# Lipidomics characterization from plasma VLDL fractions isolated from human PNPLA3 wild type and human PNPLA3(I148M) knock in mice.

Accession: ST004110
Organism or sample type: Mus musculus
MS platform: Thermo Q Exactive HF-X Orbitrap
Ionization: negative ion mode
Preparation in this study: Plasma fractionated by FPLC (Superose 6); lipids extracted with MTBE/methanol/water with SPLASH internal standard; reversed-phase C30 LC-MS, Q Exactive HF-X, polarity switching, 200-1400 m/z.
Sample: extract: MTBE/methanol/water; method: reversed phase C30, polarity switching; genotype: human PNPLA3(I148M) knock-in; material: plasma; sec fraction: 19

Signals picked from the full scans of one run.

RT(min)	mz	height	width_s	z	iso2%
16.17	250.1597	1.0e5	35	-	-
16.17	554.8737	1.0e5	58	-	-
16.17	609.5583	9.8e4	7	-	-
16.19	677.5456	9.5e4	8	-	-
16.19	456.8982	5.6e4	7	-	-
16.20	552.9430	6.8e4	10	-	-
16.20	550.9451	6.3e4	6	-	-
16.20	484.9550	6.1e4	14	-	-
16.20	208.0495	4.5e4	11	-	-
16.22	638.8130	6.7e4	4	-	-
16.22	793.6302	5.6e4	9	-	-
16.22	454.4357	5.3e4	16	-	-
16.23	290.1194	9.6e4	33	-	-
16.23	232.9319	8.1e4	12	-	-
16.23	386.1297	6.3e4	11	-	-
16.25	756.9459	9.2e4	14	-	-
16.25	658.8190	6.0e4	4	-	-
16.25	393.9434	4.2e4	7	-	-
16.26	208.0725	8.5e4	11	-	-
16.26	288.9367	8.3e4	8	-	-
16.26	582.8822	6.7e4	6	-	-
16.26	421.9424	5.0e4	10	-	-
16.28	243.0604	1.1e5	24	-	-
16.28	550.8805	8.3e4	77	-	-
16.29	467.9481	8.3e4	11	-	-
16.31	300.0815	7.9e4	22	-	-
16.32	230.0974	8.2e4	8	-	-
16.32	413.0904	6.3e4	15	-	-
16.34	257.9394	2.0e5	178	-	-
16.35	209.1543	8.6e4	47	-	-
16.35	262.9896	7.3e4	32	-	-
16.35	458.8950	6.5e4	5	-	-
16.35	554.9380	6.3e4	11	-	-
16.35	301.5278	5.8e4	4	-	-
16.35	920.9512	5.5e4	13	-	-
16.37	439.4159	1.7e5	34	-	-
16.37	762.6023	6.9e4	21	-	-
16.37	209.9264	5.7e4	12	-	-
16.38	814.6019	9.6e4	10	-	-
16.38	247.7953	7.8e4	9	-	-
16.38	317.9653	6.2e4	12	-	-
16.39	325.1844	1.0e5	87	-	-
16.39	701.5846	9.9e4	43	-	-
16.39	248.7293	9.1e4	4	-	-
16.41	259.9358	7.7e4	11	-	-
16.41	466.9447	5.5e4	8	-	-
16.41	329.1583	5.3e4	8	-	-
16.41	212.9877	4.8e4	7	-	-
16.42	243.0604	6.8e4	11	-	-
16.44	550.9451	7.8e4	27	-	-
16.44	536.8640	7.7e4	19	-	-
16.47	362.9414	9.2e4	64	-	-
16.47	306.9194	8.5e4	43	-	-
16.47	232.9320	6.3e4	10	-	-
16.48	235.9193	8.0e4	31	-	-
16.48	731.6221	7.4e4	6	-	-
16.50	278.1110	8.6e4	28	-	-
16.50	287.0695	8.2e4	9	-	-
16.50	208.0726	7.3e4	7	-	-
16.51	357.1530	1.1e5	22	-	-
16.51	237.0757	1.1e5	42	-	-
16.51	346.9974	9.5e4	43	-	-
16.51	610.8425	6.8e4	11	-	-
16.51	229.1078	6.7e4	9	-	-
16.53	231.0484	7.1e4	34	-	-
16.54	920.9507	7.7e4	7	-	-
16.54	439.8892	5.2e4	4	-	-
16.56	582.9089	8.0e4	14	-	-
16.56	219.0984	7.7e4	18	-	-
16.59	300.0815	9.6e4	15	-	-
16.60	568.8928	1.0e5	94	-	-
16.62	224.8795	1.7e5	29	-	-
16.62	610.8428	6.6e4	19	-	-
16.63	414.1247	8.3e4	21	-	-
16.64	227.0280	8.8e4	34	-	-
16.66	248.8275	1.1e5	31	-	-
16.66	231.1101	9.5e4	49	-	-
16.67	290.1195	7.8e4	11	-	-
16.69	582.8817	8.9e4	19	-	-
16.69	536.8636	7.5e4	14	-	-
16.69	554.8742	6.5e4	13	-	-
16.69	1029.8735	5.6e4	11	-	-
16.70	232.9319	1.0e5	10	-	-
16.70	249.1198	1.0e5	4	-	-
16.70	371.9015	9.6e4	62	-	-
16.70	260.9161	5.6e4	5	-	-
16.70	209.9263	4.4e4	8	-	-
16.72	317.9655	7.9e4	21	-	-
16.72	467.9481	7.8e4	11	-	-
16.72	439.8890	6.7e4	9	-	-
16.72	640.8099	5.3e4	8	-	-
16.73	248.9372	1.4e5	6	-	-
16.73	248.8265	1.0e5	17	-	-
16.73	315.0820	7.9e4	32	-	-
16.73	466.9437	6.4e4	5	-	-
16.75	325.1844	9.4e4	18	-	-
16.75	616.8707	7.4e4	11	-	-
16.76	248.7296	1.1e5	22	-	-
16.76	468.4511	7.6e4	6	-	-
16.76	427.1559	5.4e4	6	-	-
16.78	709.6480	1.0e5	15	-	-
16.78	413.0909	9.5e4	15	-	-
16.78	443.1512	8.6e4	19	-	-
16.78	514.9207	5.6e4	4	-	-
16.81	249.2141	1.2e5	21	-	-
16.81	656.8228	1.1e5	86	-	-
16.81	372.1270	6.5e4	14	-	-
16.81	642.8072	6.4e4	5	-	-
16.82	229.0505	9.4e4	9	-	-
16.82	523.5101	6.9e4	18	-	-
16.82	552.9429	5.2e4	8	-	-
16.85	264.9345	7.0e4	11	-	-
16.86	455.1516	9.1e4	63	-	-
16.86	230.0974	8.8e4	22	-	-
16.86	352.8540	6.5e4	5	-	-
16.86	555.4979	6.2e4	14	-	-
16.88	301.5273	7.1e4	26	-	-
16.88	719.5869	6.5e4	8	-	-
16.89	484.9546	5.8e4	7	-	-
16.89	482.4666	5.1e4	6	-	-
16.91	762.6031	1.0e5	8	-	-
16.91	216.1178	7.4e4	46	-	-
16.91	288.9364	6.9e4	9	-	-
16.94	249.9639	2.1e5	39	-	-
16.95	701.5848	8.9e4	56	-	-
16.95	228.9639	6.3e4	10	-	-
16.97	329.1585	1.3e5	21	-	-
16.97	317.0966	1.2e5	10	-	-
16.97	358.0866	8.6e4	19	-	-
16.97	582.8825	7.3e4	26	-	-
16.97	247.7954	6.6e4	9	-	-
16.97	300.0818	4.8e4	7	-	-
16.98	362.8760	1.1e5	73	-	-
17.00	536.8639	8.5e4	26	-	-
17.00	539.5047	8.3e4	5	-	-
17.00	719.5863	7.2e4	13	-	-
17.00	414.1242	6.4e4	8	-	-
17.01	243.0604	1.0e5	106	-	-
17.01	246.1212	5.6e4	10	-	-
17.03	250.1596	8.4e4	24	-	-
17.03	399.9600	7.5e4	16	-	-
17.03	467.9479	6.2e4	27	-	-
17.04	386.1295	8.9e4	9	-	-
17.04	372.1270	8.6e4	12	-	-
17.04	425.4004	7.1e4	50	-	-
17.04	238.0077	6.8e4	8	-	-
17.04	427.1562	5.7e4	10	-	-
17.07	232.9319	1.1e5	12	-	-
17.07	709.6471	8.0e4	17	-	-
17.07	534.9309	5.7e4	10	-	-
17.08	249.1175	9.1e4	31	-	-
17.08	266.9101	8.4e4	11	-	-
17.08	203.0600	6.6e4	19	-	-
17.10	693.6525	9.7e4	5	-	-
17.10	555.4980	8.9e4	18	-	-
17.11	468.4510	8.7e4	14	-	-
17.11	231.0485	7.9e4	29	-	-
17.11	616.8700	7.1e4	12	-	-
17.13	511.4736	1.2e5	87	-	-
17.13	761.6393	6.9e4	6	-	-
17.14	658.8198	6.6e4	9	-	-
17.16	467.4474	1.7e5	112	-	-
17.16	267.0680	1.4e5	46	-	-
17.17	224.8782	1.5e5	8	-	-
17.17	228.9807	4.7e4	8	-	-
17.19	523.5095	6.7e4	10	-	-
17.19	610.8427	6.6e4	10	-	-
17.19	736.5855	6.3e4	10	-	-
17.19	250.9641	6.1e4	18	-	-
17.20	582.9088	8.8e4	26	-	-
17.20	770.9615	6.9e4	7	-	-
17.22	832.6651	1.2e5	13	-	-
17.22	482.9574	1.1e5	39	-	-
17.25	537.5262	7.6e4	13	-	-
17.25	288.9365	7.2e4	14	-	-
17.25	550.9448	6.1e4	6	-	-
17.26	356.9011	1.4e5	14	-	-
17.26	482.4663	7.1e4	14	-	-
17.28	224.8815	1.3e5	4	-	-
17.28	306.9194	8.5e4	34	-	-
17.28	638.8127	7.9e4	9	-	-
17.28	656.8857	5.8e4	11	-	-
17.29	209.1543	8.0e4	18	-	-
17.29	624.8597	7.7e4	22	-	-
17.29	262.9893	6.4e4	6	-	-
17.30	756.9455	1.0e5	34	-	-
17.30	218.0780	9.0e4	35	-	-
17.30	413.0909	8.0e4	16	-	-
17.30	758.9424	7.6e4	18	-	-
17.30	359.0711	6.5e4	5	-	-
17.30	642.8064	5.7e4	10	-	-
17.30	616.8703	5.2e4	8	-	-
17.32	317.9656	9.3e4	29	-	-
17.32	920.9512	8.7e4	14	-	-
17.33	248.7297	1.2e5	81	-	-
17.33	538.9263	9.6e4	31	-	-
17.33	247.7951	9.1e4	4	-	-
17.33	385.9392	5.7e4	12	-	-
17.33	457.1664	5.3e4	7	-	-
17.35	232.9320	1.1e5	10	-	-
